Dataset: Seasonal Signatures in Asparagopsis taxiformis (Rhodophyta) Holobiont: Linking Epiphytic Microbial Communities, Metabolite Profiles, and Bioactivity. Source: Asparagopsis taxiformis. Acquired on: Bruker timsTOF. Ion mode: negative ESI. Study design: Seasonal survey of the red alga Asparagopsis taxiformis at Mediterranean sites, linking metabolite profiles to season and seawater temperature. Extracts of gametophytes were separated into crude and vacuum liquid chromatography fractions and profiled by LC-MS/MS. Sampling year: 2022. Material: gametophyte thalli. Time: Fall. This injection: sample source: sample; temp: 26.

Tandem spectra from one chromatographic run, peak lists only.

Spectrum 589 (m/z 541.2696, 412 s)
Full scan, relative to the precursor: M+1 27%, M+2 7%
mz_array = [126.9057,225.0113,541.2690]
intensity_array = [13,10,100]

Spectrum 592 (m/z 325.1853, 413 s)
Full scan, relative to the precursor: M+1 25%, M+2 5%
mz_array = [291.3504,325.1855]
intensity_array = [6,100]

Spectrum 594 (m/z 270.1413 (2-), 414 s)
mz_array = [188.9408,206.9499,224.1575,270.1417,271.6417,443.3207,444.3222]
intensity_array = [35,5,6,100,9,12,7]

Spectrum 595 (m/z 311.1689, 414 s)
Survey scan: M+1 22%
mz_array = [183.0154,188.9388,206.9487,311.1661]
intensity_array = [42,25,33,100]

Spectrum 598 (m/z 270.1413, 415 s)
mz_array = [124.9881,270.1401]
intensity_array = [44,100]

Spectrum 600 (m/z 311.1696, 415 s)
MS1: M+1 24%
mz_array = [183.0135,311.1690]
intensity_array = [14,100]

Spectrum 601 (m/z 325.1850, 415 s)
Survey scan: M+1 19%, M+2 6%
mz_array = [325.1844]
intensity_array = [100]

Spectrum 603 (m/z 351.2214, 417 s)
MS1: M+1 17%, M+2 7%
mz_array = [351.2232]
intensity_array = [100]

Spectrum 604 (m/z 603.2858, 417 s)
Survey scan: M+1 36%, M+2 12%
mz_array = [300.0489,603.2859]
intensity_array = [10,100]

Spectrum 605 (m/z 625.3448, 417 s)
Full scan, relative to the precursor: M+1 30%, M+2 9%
mz_array = [208.7845,227.2018,299.0449,397.1365,398.1381,415.1465]
intensity_array = [17,38,100,48,15,13]

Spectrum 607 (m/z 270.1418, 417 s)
mz_array = [269.2166]
intensity_array = [100]

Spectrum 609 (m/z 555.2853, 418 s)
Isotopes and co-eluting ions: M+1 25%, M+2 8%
mz_array = [225.0087,555.2842]
intensity_array = [5,100]
